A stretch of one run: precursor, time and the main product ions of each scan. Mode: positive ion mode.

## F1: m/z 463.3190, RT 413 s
m/z (Th)|I(rel) (%)
463.319|100
157.109|12
93.076|9
105.075|8
131.094|7
127.042|7
119.093|7
183.122|6
111.046|6
197.135|6
141.076|6
142.083|6
109.106|5
143.096|5
209.143|5
337.171|5
117.075|5
159.124|4
347.830|4
155.091|4
211.165|4
225.169|4

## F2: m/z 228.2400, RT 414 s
m/z (Th)|I(rel) (%)
228.238|100
72.048|28
116.112|20
152.074|10
95.092|9
130.126|8
102.097|7
119.089|6
151.125|5
86.099|5
148.097|5
100.960|5
117.120|4
129.901|4
72.940|4
100.079|4
118.075|4
170.165|4
81.077|3
144.144|3
131.091|3
141.076|3

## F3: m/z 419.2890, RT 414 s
m/z (Th)|I(rel) (%)
419.290|100
91.059|57
155.077|6
333.180|4
184.953|3
199.101|3
92.062|3
293.145|2
121.013|2
376.316|2
142.065|2
171.070|2
384.972|2
256.028|2
156.073|2
105.077|2
112.054|2
275.162|1
382.064|1
348.209|1
347.203|1

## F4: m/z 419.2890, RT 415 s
m/z (Th)|I(rel) (%)
419.291|100
91.057|31
293.157|7
293.138|5
333.175|5
92.061|4
334.180|4
184.959|4
121.016|3
171.068|3
155.016|2
155.071|2
294.151|2
142.060|2
184.943|2
193.095|2
256.031|2
185.063|1
211.971|1
154.996|1
179.093|1
112.055|1

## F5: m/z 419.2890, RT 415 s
m/z (Th)|I(rel) (%)
419.290|100
91.060|17
333.177|9
293.142|6
83.013|5
338.332|5
142.063|4
184.958|2
127.041|2
155.079|2
121.019|2
256.026|2
334.167|2
178.086|1
297.086|1
256.148|1
112.058|1
185.135|1
155.064|1
302.205|1
294.154|1
171.072|1

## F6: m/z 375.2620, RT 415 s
m/z (Th)|I(rel) (%)
375.260|100
230.259|15
278.863|14
205.052|5
60.048|4
98.040|4
357.882|4
157.072|4
171.078|4
136.111|3
278.894|3
137.137|3
155.081|3
318.871|3
147.045|3
258.896|3
121.039|3
139.077|3
189.093|2
213.134|2

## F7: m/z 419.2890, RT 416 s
m/z (Th)|I(rel) (%)
419.288|100
293.144|12
333.179|4
171.066|2
294.150|2
334.190|2
258.025|1
142.068|1
184.946|1
285.880|1
155.075|1
334.174|1
344.828|1
295.153|1
374.314|1
165.073|1
226.909|1
121.015|1
154.996|1
240.255|1
347.208|1
132.101|1

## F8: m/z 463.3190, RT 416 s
m/z (Th)|I(rel) (%)
463.318|100
105.075|15
145.106|15
91.059|15
119.092|13
95.091|12
169.104|11
93.074|9
143.092|9
111.045|9
183.117|7
77.040|7
109.099|7
131.088|7
156.079|7
211.123|7
113.067|6
221.148|6
171.120|6
155.094|6
337.165|6
173.141|6

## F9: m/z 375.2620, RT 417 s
m/z (Th)|I(rel) (%)
375.261|100
127.042|16
133.074|10
143.095|8
220.201|7
132.910|6
133.111|6
149.040|6
91.059|4
98.036|4
279.893|4
305.987|4
141.075|4
333.143|4
115.062|4
303.180|4
213.130|4
255.813|4

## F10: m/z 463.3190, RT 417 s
m/z (Th)|I(rel) (%)
463.320|100
145.107|23
347.827|14
105.074|14
95.089|13
213.166|13
157.109|12
93.076|12
307.259|11
134.110|11
169.104|10
337.178|10
121.105|10
213.128|8
155.091|8
183.126|7
125.062|7
131.089|7
147.125|7
197.134|7
142.073|7
91.055|7

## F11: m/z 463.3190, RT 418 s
m/z (Th)|I(rel) (%)
463.315|100
105.073|29
119.092|21
93.074|17
183.128|14
181.109|13
77.043|12
141.075|11
155.090|11
197.142|11
199.152|11
145.105|10
117.076|10
131.091|8
169.104|8
111.046|8
207.116|8
171.120|8
195.126|7
222.172|7
129.077|7
159.125|7

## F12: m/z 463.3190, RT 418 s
m/z (Th)|I(rel) (%)
463.315|100
105.074|47
169.110|27
145.109|21
91.057|20
157.109|18
129.075|18
199.154|18
155.088|17
159.120|16
167.093|16
119.090|15
275.191|15
347.244|15
147.118|15
183.126|15
141.077|15
95.090|14
209.139|14
81.073|14
106.073|14
347.827|14

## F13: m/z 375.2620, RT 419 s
m/z (Th)|I(rel) (%)
375.262|100
249.119|11
171.079|3
290.145|3
356.867|3
159.118|2
289.155|2
189.148|2
257.870|2
209.115|2
319.004|2
121.030|2
130.084|2
279.860|2
222.136|2
252.855|2
261.149|2
149.030|2
155.066|2
155.078|2
171.124|1
185.075|1

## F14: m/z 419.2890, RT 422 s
m/z (Th)|I(rel) (%)
419.287|100
183.119|22
293.144|6
149.065|5
181.104|5
114.075|4
376.328|4
347.195|4
342.287|4
112.049|3
374.306|3
91.966|3
183.154|3
196.128|3
105.079|3
223.079|3
292.868|2
93.079|2
105.037|2
112.057|2
273.918|2
327.012|2

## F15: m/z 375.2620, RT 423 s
m/z (Th)|I(rel) (%)
375.265|100
230.266|11
249.115|11
249.145|9
157.078|9
138.061|8
318.027|7
201.160|6
202.993|6
250.121|6
289.356|6
105.035|5
149.019|5
102.058|5
142.089|5
204.182|5
248.104|5
263.166|5
263.209|5
308.123|5
318.181|5

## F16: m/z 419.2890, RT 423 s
m/z (Th)|I(rel) (%)
419.291|100
293.138|12
171.071|7
333.170|7
98.034|6
294.145|5
110.078|5
172.080|4
157.113|4
129.063|4
216.188|4
234.194|4
304.291|4
375.329|4
131.086|4
155.070|4
199.112|4
117.071|4
119.088|4
133.070|4
155.083|3
91.055|3

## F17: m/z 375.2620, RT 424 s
m/z (Th)|I(rel) (%)
375.265|100
149.029|18
157.060|18
257.125|17
107.089|10
171.090|9
358.349|8
137.102|8
340.839|8
96.939|8
340.169|7
275.134|6
111.045|6
311.127|6
143.082|6
223.154|6
123.119|5
248.117|5
249.119|5
139.059|5
205.099|5
333.259|5

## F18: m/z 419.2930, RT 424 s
m/z (Th)|I(rel) (%)
419.289|100
376.343|10
142.066|9
403.170|9
215.058|8
293.143|8
250.141|7
273.090|7
360.850|7
207.123|6
112.054|6
168.969|6
374.316|6
161.103|5
293.169|5
98.999|5
199.101|5
232.756|5
93.072|5
144.074|5
298.887|5

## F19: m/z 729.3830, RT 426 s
m/z (Th)|I(rel) (%)
729.380|100
497.291|78
641.332|25
409.232|23
399.136|15
255.096|13
109.037|11
498.287|11
262.158|9
97.035|9
265.178|9
410.236|8
256.098|8
185.048|7
167.081|7
557.255|6
274.102|5
237.078|5
451.998|4
235.104|3
317.102|3
468.261|3

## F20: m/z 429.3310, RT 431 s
m/z (Th)|I(rel) (%)
429.333|100
347.832|21
349.825|17
348.827|16
136.069|14
107.090|13
366.842|6
305.993|5
172.035|5
95.093|4
331.812|4
245.160|4
169.112|3
219.178|3
185.141|3
334.852|3
411.324|3
137.066|3
348.012|3
261.142|3
159.121|3
192.103|3

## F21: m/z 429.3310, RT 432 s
m/z (Th)|I(rel) (%)
429.326|100
347.830|21
138.995|14
371.231|12
136.070|9
305.989|6
105.076|6
261.131|5
274.190|5
286.976|4
81.072|4
330.840|4
280.893|3
340.968|3
97.102|3
135.125|3
237.060|3
370.863|3
102.042|3
322.253|3
294.171|3
81.036|3

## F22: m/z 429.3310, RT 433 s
m/z (Th)|I(rel) (%)
429.329|100
136.067|15
129.076|11
347.828|11
330.829|9
412.082|6
120.985|6
308.228|5
137.073|5
279.777|4
321.177|4
138.996|4
210.074|4
386.110|4
105.071|4
255.113|4
349.828|4
389.252|4
341.094|3
154.130|3
385.293|3
81.076|3

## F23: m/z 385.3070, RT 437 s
m/z (Th)|I(rel) (%)
385.305|100
287.860|40
173.133|31
289.845|27
306.868|16
173.144|15
141.074|12
286.995|12
218.115|12
325.021|10
285.858|9
123.123|8
193.108|8
105.074|7
184.081|7
262.903|7
212.885|7
157.107|7
144.063|7
179.095|7
357.140|7
97.102|6

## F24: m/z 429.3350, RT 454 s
m/z (Th)|I(rel) (%)
429.332|100
179.141|11
347.828|11
136.066|10
330.815|7
302.079|6
138.994|5
342.084|4
293.914|4
330.014|3
385.425|3
200.950|3
331.819|3
345.852|3
341.123|3
356.043|3
120.981|2
178.079|2
163.126|2
207.938|2
104.060|2
109.106|2

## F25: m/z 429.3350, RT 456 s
m/z (Th)|I(rel) (%)
429.331|100
156.075|13
139.996|10
86.099|10
138.993|9
136.068|8
170.107|7
351.239|6
120.093|5
196.131|5
203.162|5
302.064|5
123.081|5
84.052|4
199.121|4
331.839|4
88.028|4
98.111|4
137.067|4
140.027|4
153.979|4
349.812|4

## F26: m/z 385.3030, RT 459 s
m/z (Th)|I(rel) (%)
385.306|100
287.860|29
152.113|11
324.333|9
95.084|7
97.067|6
139.111|6
138.026|6
162.036|6
269.844|6
95.095|6
118.090|5
199.146|5
222.128|5
264.747|5

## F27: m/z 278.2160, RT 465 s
m/z (Th)|I(rel) (%)
132.909|100
133.918|80
149.912|53
150.921|34
151.917|21
151.931|21
129.072|16
136.899|14
165.072|13
173.061|13
225.100|12
169.099|10
237.090|10
168.934|9
255.189|9
193.111|8
167.922|8
171.039|8
134.103|7
217.224|7
122.950|7
143.093|7

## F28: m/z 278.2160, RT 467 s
m/z (Th)|I(rel) (%)
133.919|100
132.909|44
150.921|44
167.925|41
134.105|28
149.914|25
168.926|23
201.054|21
150.911|18
180.927|17
81.075|14
149.032|12
155.092|10
110.937|8
196.920|8
146.023|7
202.073|6
129.072|6
135.917|6
166.023|6
189.072|6
195.130|6

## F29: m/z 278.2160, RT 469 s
m/z (Th)|I(rel) (%)
133.918|100
132.910|32
168.937|23
151.926|22
183.044|22
149.913|19
150.918|18
171.157|12
178.928|11
185.928|11
167.919|9
135.915|9
173.063|7
166.090|6
206.091|6
167.930|6
134.097|6
171.969|6
123.004|6
137.048|6
183.119|6
200.907|6

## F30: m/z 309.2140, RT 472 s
m/z (Th)|I(rel) (%)
209.881|100
227.893|25
210.884|23
211.883|3
250.894|3
245.907|3
268.897|2
233.154|2
250.915|2

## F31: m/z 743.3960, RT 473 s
m/z (Th)|I(rel) (%)
743.406|100
497.287|67
409.234|21
497.373|16
181.091|15
498.288|10
265.187|10
137.138|8
429.726|8
498.319|7
237.084|7
299.201|6
655.320|5
498.304|5
348.217|4
391.211|4
266.091|4
656.351|4
167.041|4
270.123|4
724.549|4
516.383|4

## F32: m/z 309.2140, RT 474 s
m/z (Th)|I(rel) (%)
209.880|100
227.897|24
210.890|22
250.906|6
211.883|5
212.879|5
245.902|5
192.874|4
135.050|3
231.125|2

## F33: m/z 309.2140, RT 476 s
m/z (Th)|I(rel) (%)
209.881|100
227.891|33
211.881|28
210.884|24
98.986|14
192.875|9
262.914|6
219.085|5
252.907|4
207.896|4
237.920|3
212.900|3
79.058|3
104.087|3
104.055|3
130.077|3
177.169|2
244.904|2
119.089|2
250.914|2
269.927|2

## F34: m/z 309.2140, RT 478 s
m/z (Th)|I(rel) (%)
209.879|100
227.891|48
210.886|16
250.908|11
211.877|11
228.892|7
276.284|6
192.876|6
245.898|5
268.913|5
304.379|4
175.081|3
228.940|3
265.101|3
77.041|3
193.879|3
83.093|3
117.071|3
210.196|3
144.051|2
189.208|2
220.125|2

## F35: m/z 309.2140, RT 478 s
m/z (Th)|I(rel) (%)
209.881|100
227.894|35
210.893|11
246.913|6
207.888|5
228.884|5
192.869|5
147.122|4
286.945|4
229.896|4
211.868|4
155.090|3
245.908|3
211.883|3
137.042|3
79.059|3
215.147|2
280.174|2
286.923|2
96.043|2
152.082|2

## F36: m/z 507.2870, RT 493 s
m/z (Th)|I(rel) (%)
507.292|100
120.058|24
145.107|12
105.068|12
248.109|11
298.033|11
166.018|10
157.104|9
407.794|9
260.119|9
443.168|8
89.064|7
427.804|7
161.145|7
224.082|7
426.148|7
217.062|7
180.112|6
203.039|6
313.008|6
363.217|6
133.089|6

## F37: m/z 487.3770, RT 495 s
m/z (Th)|I(rel) (%)
487.380|100
361.784|14
199.164|5
305.166|5
249.048|4
401.180|3
304.004|3
133.107|3
152.078|3
237.173|2
222.151|2
426.815|2
92.066|2
96.091|2
264.277|2
105.067|2
444.162|2
143.087|2
187.123|2
345.281|2
105.079|2
147.123|2

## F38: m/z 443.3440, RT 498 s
m/z (Th)|I(rel) (%)
443.345|100
131.089|22
145.105|15
347.828|13
107.094|12
105.075|9
155.093|8
119.091|8
182.115|7
91.059|7
147.120|7
169.110|7
143.093|6
197.141|6
249.169|6
121.105|6
219.123|6
235.162|6
93.074|6
77.043|6
251.192|6
81.078|6

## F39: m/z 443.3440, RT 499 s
m/z (Th)|I(rel) (%)
443.348|100
145.112|11
197.133|9
119.088|7
169.107|7
131.091|7
130.075|7
209.143|6
143.094|6
195.122|6
105.075|6
134.111|6
181.109|5
121.069|5
363.848|5
157.102|5
93.074|5
117.075|5
133.109|5
171.123|4
91.058|4
219.125|4

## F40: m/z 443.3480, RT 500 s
m/z (Th)|I(rel) (%)
443.346|100
197.137|22
167.092|13
129.077|12
105.075|11
119.093|11
171.122|10
183.128|8
155.091|8
169.104|7
331.244|7
79.054|7
206.108|6
143.093|6
209.142|6
133.109|6
93.076|6
128.065|5
91.059|5
145.109|5
117.075|5
195.131|5

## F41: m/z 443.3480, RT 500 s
m/z (Th)|I(rel) (%)
443.348|100
105.076|20
157.102|19
145.107|14
133.105|12
197.137|12
169.105|11
221.141|11
117.076|10
81.075|10
95.091|9
129.074|9
303.222|9
146.111|7
159.128|7
91.059|7
119.089|7
427.286|7
209.144|6
109.110|6
289.203|6
141.073|6

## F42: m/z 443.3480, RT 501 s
m/z (Th)|I(rel) (%)
443.351|100
155.089|25
105.076|20
131.092|16
157.104|12
169.109|10
119.091|9
261.148|9
159.123|8
232.122|8
183.122|8
235.154|7
225.179|7
145.105|6
91.060|6
199.157|6
79.058|6
197.142|5
93.074|5
185.137|5
167.097|4
231.121|4

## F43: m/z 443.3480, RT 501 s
m/z (Th)|I(rel) (%)
443.347|100
105.074|18
157.104|14
155.089|10
145.107|10
93.073|10
119.091|8
194.111|8
249.167|7
167.098|7
91.049|6
117.074|6
133.106|6
135.125|6
197.142|5
344.130|5
129.075|5
183.121|5
171.129|5
95.088|4
147.125|4
261.143|4

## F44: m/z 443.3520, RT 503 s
m/z (Th)|I(rel) (%)
443.347|100
105.075|12
183.123|12
93.075|10
119.096|9
237.177|8
133.106|8
145.107|8
195.124|7
131.093|7
157.108|6
218.130|6
237.163|5
79.057|5
117.076|5
143.091|5
107.090|5
308.292|5
169.106|4
182.116|4
197.142|4
209.139|4

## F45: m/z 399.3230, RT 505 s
m/z (Th)|I(rel) (%)
399.321|100
119.090|14
358.341|12
217.113|10
165.066|8
200.177|6
201.136|5
142.138|5
159.108|5
79.063|4
132.096|4
133.109|4
207.119|4
84.050|4
89.948|4
126.004|4
150.971|4
202.998|4

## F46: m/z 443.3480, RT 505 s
m/z (Th)|I(rel) (%)
443.349|100
105.075|14
199.118|9
145.107|8
195.126|8
93.076|8
117.076|8
155.094|7
142.081|6
81.071|6
159.122|6
95.093|6
143.088|5
167.095|5
91.056|5
196.132|5
144.094|5
223.151|5
211.151|4
107.090|4
225.170|4
183.125|4

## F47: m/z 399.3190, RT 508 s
m/z (Th)|I(rel) (%)
399.320|100
328.173|16
320.230|8
142.074|5
81.078|4
237.119|4
274.237|3
111.008|3
165.005|3
131.092|3
240.242|3
251.228|3
266.105|3
284.292|3
139.007|2
298.834|2

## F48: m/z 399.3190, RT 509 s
m/z (Th)|I(rel) (%)
399.320|100
281.911|13
264.270|3
209.145|3
266.172|3
306.726|3
397.237|3
143.084|2
164.061|2
283.274|2
286.172|2
361.940|2
137.957|2
172.121|2
250.025|2

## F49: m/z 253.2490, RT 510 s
m/z (Th)|I(rel) (%)
98.065|100
136.899|17
99.069|13
70.071|11
117.076|9
173.140|8
77.038|7
141.075|6
152.078|5
210.229|5
224.246|5
100.079|5
218.922|5
136.004|4

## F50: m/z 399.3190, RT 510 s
m/z (Th)|I(rel) (%)
399.318|100
224.210|15
95.081|13
131.093|6
217.110|5
101.067|4
105.074|4
215.146|3
296.293|3
96.091|2
103.962|2
107.099|2
162.050|2
183.094|2
213.943|2
232.130|2
71.078|2
107.091|2
146.893|2
163.115|2
247.210|2

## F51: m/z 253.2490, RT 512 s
m/z (Th)|I(rel) (%)
98.059|100
98.069|35
98.073|20
86.065|11
99.063|6
131.092|5
200.919|5
112.118|5
208.142|5
133.017|5
142.083|4
203.027|4
218.936|4
243.955|4

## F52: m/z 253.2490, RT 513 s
m/z (Th)|I(rel) (%)
98.065|100
145.110|11
83.091|10
82.068|8
163.153|7
190.063|7
98.099|5
129.072|5
80.050|5
86.096|4
135.049|4
167.094|4
210.225|4
165.996|4
78.006|4
107.068|4
146.069|4
193.001|4

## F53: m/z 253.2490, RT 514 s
m/z (Th)|I(rel) (%)
98.064|100
173.021|13
218.920|11
166.934|9
100.079|6
132.047|6
138.955|5
213.139|5
157.058|5
98.090|5
82.067|5
91.061|5
110.091|5
169.108|5
68.050|4
141.012|4
142.087|4
200.913|4
236.868|4
248.178|4

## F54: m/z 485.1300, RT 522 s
m/z (Th)|I(rel) (%)
485.127|100
219.183|23
363.772|8
132.054|8
227.961|8
208.045|7
317.029|6
229.162|4
390.790|4
203.148|3
263.064|3
203.158|3
356.855|3
167.965|3
281.107|3
387.134|3
408.811|3
387.187|2
460.356|2
121.105|2
175.155|2
347.829|2

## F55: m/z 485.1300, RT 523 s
m/z (Th)|I(rel) (%)
485.128|100
219.187|8
416.851|8
203.159|5
343.161|5
456.373|4
227.963|3
340.771|3
132.060|3
167.957|3
451.697|3
93.073|2
284.160|2
320.247|2
279.908|2
390.073|2
441.257|2
298.832|2
132.044|2
241.987|2
281.105|2
297.798|2

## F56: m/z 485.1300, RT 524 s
m/z (Th)|I(rel) (%)
485.125|100
219.175|10
307.010|5
360.048|4
281.107|3
348.826|3
135.120|3
167.962|2
211.038|2
443.195|2
199.936|2
149.050|2
210.034|2
254.988|2
419.194|2
200.924|2
118.095|2
250.118|2
476.947|2
483.406|2
411.105|1
203.151|1

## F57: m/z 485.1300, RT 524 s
m/z (Th)|I(rel) (%)
485.126|100
91.061|7
285.055|7
132.058|6
119.091|5
363.246|4
266.127|3
339.109|3
219.175|3
158.978|3
225.079|3
154.039|3
219.199|3
302.836|3
145.897|3
197.126|3
434.100|3
478.554|3
481.131|3
141.979|3
167.961|3
271.015|3

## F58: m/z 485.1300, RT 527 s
m/z (Th)|I(rel) (%)
485.129|100
209.133|21
265.207|20
390.070|14
361.413|8
300.173|8
97.104|7
219.174|7
339.248|7
261.188|7
159.124|7
210.012|7
438.014|7
181.108|6
318.315|6
146.996|6
254.139|6
123.050|6
144.052|6
254.165|6
447.324|6
171.968|6

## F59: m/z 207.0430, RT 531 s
m/z (Th)|I(rel) (%)
78.989|100
102.043|27
72.049|22
146.069|20
120.042|16
138.064|11
120.053|10
78.002|9
100.023|9
80.987|9
98.971|8
104.015|7
166.085|7
66.038|6
106.067|6
152.072|6
141.974|6
150.027|6
104.022|5
150.077|5
100.962|5
121.096|5

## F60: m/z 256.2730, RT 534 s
m/z (Th)|I(rel) (%)
88.080|100
256.271|44
102.097|42
116.114|20
172.171|16
95.091|13
91.060|8
97.105|8
214.233|6
55.060|5
98.102|5
67.058|4
65.040|4
72.082|4
109.103|4
138.953|4
144.146|4
154.090|4
93.075|4
201.919|4
215.049|4
98.116|4
